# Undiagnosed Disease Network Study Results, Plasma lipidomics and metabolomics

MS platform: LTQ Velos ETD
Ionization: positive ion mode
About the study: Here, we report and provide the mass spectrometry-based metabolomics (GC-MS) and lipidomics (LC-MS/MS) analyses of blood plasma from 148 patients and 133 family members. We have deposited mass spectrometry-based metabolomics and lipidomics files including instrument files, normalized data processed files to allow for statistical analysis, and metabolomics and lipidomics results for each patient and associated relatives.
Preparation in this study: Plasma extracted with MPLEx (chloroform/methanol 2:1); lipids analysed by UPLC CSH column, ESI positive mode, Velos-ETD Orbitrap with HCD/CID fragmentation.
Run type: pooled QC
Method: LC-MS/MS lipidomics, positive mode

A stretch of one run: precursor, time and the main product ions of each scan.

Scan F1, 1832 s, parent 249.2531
|mass/charge|RelativeIntensity|
|:-:|:-:|
|118.1584|292|
|132.1603|999|
|231.1856|105|

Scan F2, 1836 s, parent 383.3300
|mass/charge|RelativeIntensity|
|:-:|:-:|
|123.0596|11|
|137.0725|12|
|157.1781|10|
|163.0946|6|
|181.1676|7|
|197.2081|6|
|209.1404|7|
|211.2310|7|
|239.1548|8|
|247.2544|11|
|251.1399|9|
|253.1554|15|
|257.2675|6|
|267.1797|8|
|295.1439|24|
|301.3621|14|
|309.2460|8|
|321.2919|5|
|323.2052|36|
|324.2668|7|
|325.1541|19|
|327.1057|44|
|337.1429|12|
|341.2878|10|
|347.2133|10|
|365.2864|111|
|366.3029|9|
|383.3345|999|

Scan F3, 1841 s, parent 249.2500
|mass/charge|RelativeIntensity|
|:-:|:-:|
|118.1140|298|
|132.1247|999|
|203.1539|23|
|231.1040|118|

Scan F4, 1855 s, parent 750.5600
|mass/charge|RelativeIntensity|
|:-:|:-:|
|209.1653|383|
|232.7641|394|
|255.8346|398|
|270.2740|382|
|283.2642|999|
|321.8448|380|
|408.4695|363|
|461.8112|435|
|486.6689|434|
|553.8011|364|
|626.5850|503|
|666.8045|497|
|670.5042|417|
|726.9713|366|
|732.7560|501|

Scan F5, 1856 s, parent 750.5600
|mass/charge|RelativeIntensity|
|:-:|:-:|
|451.0834|97|
|493.4593|152|
|494.4471|86|
|507.4910|87|
|537.5833|117|
|576.5079|83|
|618.3903|117|
|620.4151|100|
|626.7148|132|
|638.4968|88|
|646.3284|94|
|662.4829|183|
|664.6471|118|
|665.3745|218|
|687.3118|144|
|689.6773|290|
|690.5140|598|
|691.4075|125|
|692.5902|313|
|704.5204|122|
|706.6121|109|
|707.4828|84|
|714.3826|237|
|715.4910|310|
|731.9493|213|
|732.7502|999|
|733.5494|318|
|741.4418|92|

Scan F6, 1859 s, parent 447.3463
|mass/charge|RelativeIntensity|
|:-:|:-:|
|85.0785|319|
|97.0562|29|
|99.0804|275|
|141.1044|985|
|142.1864|483|
|149.0663|67|
|150.0096|26|
|169.1744|32|
|243.2682|25|
|289.0937|727|
|290.1321|999|
|307.1357|187|
|308.1824|325|
|318.2482|58|
|330.0663|29|
|363.0644|47|
|388.2141|100|
|389.1948|38|
|390.1960|58|
|402.2441|27|
|403.2909|57|
|412.4073|51|
|413.3031|76|
|429.3259|43|
|430.2851|253|
|431.2560|222|
|432.1584|41|
|440.0082|24|

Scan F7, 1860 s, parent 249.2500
|mass/charge|RelativeIntensity|
|:-:|:-:|
|118.1478|300|
|132.1558|999|
|187.1338|24|
|189.0368|25|
|203.2022|30|
|231.1786|117|

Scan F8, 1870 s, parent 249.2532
|mass/charge|RelativeIntensity|
|:-:|:-:|
|118.1015|292|
|132.1114|999|
|191.1352|20|
|203.1761|23|
|221.2151|21|
|231.1814|111|

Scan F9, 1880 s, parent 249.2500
|mass/charge|RelativeIntensity|
|:-:|:-:|
|118.1439|316|
|132.1774|999|
|189.0958|21|
|207.1194|20|
|231.1531|117|

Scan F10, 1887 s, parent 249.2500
|mass/charge|RelativeIntensity|
|:-:|:-:|
|118.1166|263|
|132.1125|999|
|231.1435|103|

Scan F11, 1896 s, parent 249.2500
|mass/charge|RelativeIntensity|
|:-:|:-:|
|118.1411|272|
|132.1254|999|
|231.1953|111|

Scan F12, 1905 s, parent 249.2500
|mass/charge|RelativeIntensity|
|:-:|:-:|
|118.1168|279|
|132.1071|999|
|189.1343|24|
|231.2494|118|

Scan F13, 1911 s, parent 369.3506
|mass/charge|RelativeIntensity|
|:-:|:-:|
|95.1270|42|
|135.1365|104|
|147.1167|102|
|149.1721|94|
|161.1768|150|
|163.2008|44|
|175.1821|104|
|189.1801|102|
|203.2135|143|
|205.2278|48|
|215.2231|99|
|217.2452|56|
|219.2457|63|
|229.2135|83|
|233.2301|154|
|243.2461|225|
|247.3131|62|
|257.2707|137|
|259.2412|126|
|273.2830|107|
|281.1840|47|
|287.2258|160|
|309.1149|105|
|311.1587|56|
|313.2991|46|
|327.1619|94|
|351.2803|140|
|369.3550|999|

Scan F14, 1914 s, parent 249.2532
|mass/charge|RelativeIntensity|
|:-:|:-:|
|118.1249|313|
|132.1381|999|
|189.1405|24|
|231.1620|111|

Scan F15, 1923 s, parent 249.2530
|mass/charge|RelativeIntensity|
|:-:|:-:|
|118.1391|301|
|132.1382|999|
|207.1132|21|
|231.1594|107|

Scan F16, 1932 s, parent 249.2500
|mass/charge|RelativeIntensity|
|:-:|:-:|
|118.1112|302|
|132.0966|999|
|203.1658|22|
|207.1634|28|
|231.2196|100|

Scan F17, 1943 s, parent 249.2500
|mass/charge|RelativeIntensity|
|:-:|:-:|
|118.1336|266|
|132.1313|999|
|189.1736|29|
|203.1744|20|
|231.1320|102|

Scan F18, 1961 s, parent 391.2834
|mass/charge|RelativeIntensity|
|:-:|:-:|
|113.0666|243|
|114.1491|123|
|148.9938|662|
|149.9936|330|
|157.1676|25|
|167.0398|147|
|168.0937|84|
|260.1253|32|
|261.2351|58|
|262.1606|82|
|279.1333|309|
|280.1517|548|
|307.1186|42|
|318.1211|30|
|331.0908|23|
|332.1308|120|
|333.2996|60|
|334.1823|42|
|335.1462|24|
|346.3080|27|
|348.1041|23|
|351.0239|25|
|356.1136|39|
|357.0988|64|
|373.3973|58|
|374.2408|255|
|375.2122|218|
|391.2776|999|

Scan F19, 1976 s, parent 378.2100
|mass/charge|RelativeIntensity|
|:-:|:-:|
|95.1087|53|
|99.0516|120|
|111.0546|70|
|115.0966|85|
|123.1015|109|
|137.1368|71|
|139.0939|64|
|195.1444|61|
|208.1913|46|
|237.1829|60|
|248.2288|96|
|272.3164|52|
|290.3473|84|
|293.1331|125|
|304.2065|48|
|317.2930|46|
|318.1621|295|
|319.1465|295|
|320.1517|102|
|334.1743|218|
|335.1940|84|
|337.2043|69|
|342.1937|133|
|343.3049|148|
|350.3815|78|
|359.3727|121|
|360.2696|999|
|361.2032|573|

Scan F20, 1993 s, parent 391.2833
|mass/charge|RelativeIntensity|
|:-:|:-:|
|99.1372|41|
|113.0937|418|
|114.0855|161|
|123.1294|45|
|148.9601|999|
|150.0203|560|
|167.0928|247|
|168.0310|76|
|195.1743|45|
|261.2360|83|
|262.2073|163|
|279.1617|546|
|280.1355|952|
|305.2155|39|
|325.2259|33|
|329.1012|58|
|331.3507|58|
|332.2034|172|
|333.1453|150|
|334.1204|51|
|335.2444|35|
|348.2135|53|
|349.2197|34|
|350.1234|33|
|357.2189|113|
|373.3628|99|
|374.3205|448|
|375.1918|361|

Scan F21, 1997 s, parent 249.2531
|mass/charge|RelativeIntensity|
|:-:|:-:|
|118.1448|308|
|132.1210|999|
|207.1104|21|
|231.1548|107|

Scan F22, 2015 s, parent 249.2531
|mass/charge|RelativeIntensity|
|:-:|:-:|
|118.1516|284|
|132.1502|999|
|189.1560|25|
|231.1402|106|

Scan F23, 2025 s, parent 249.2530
|mass/charge|RelativeIntensity|
|:-:|:-:|
|118.1346|316|
|132.1503|999|
|207.0908|23|
|231.1879|110|

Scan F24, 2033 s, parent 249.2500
|mass/charge|RelativeIntensity|
|:-:|:-:|
|118.0970|301|
|132.1240|999|
|207.1537|21|
|231.1393|111|

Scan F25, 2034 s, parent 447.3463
|mass/charge|RelativeIntensity|
|:-:|:-:|
|85.0997|334|
|99.0766|208|
|141.1090|999|
|142.1386|433|
|149.0342|81|
|149.9697|46|
|169.1317|37|
|288.3370|84|
|289.2052|644|
|290.1470|977|
|307.2185|201|
|308.2134|310|
|318.2457|45|
|360.4186|24|
|363.1783|51|
|371.2533|37|
|372.2353|27|
|385.2180|31|
|388.2267|93|
|389.2594|32|
|390.2493|55|
|403.4000|40|
|412.2767|52|
|413.3086|49|
|429.4295|83|
|430.3677|279|
|431.2599|208|
|439.9289|30|
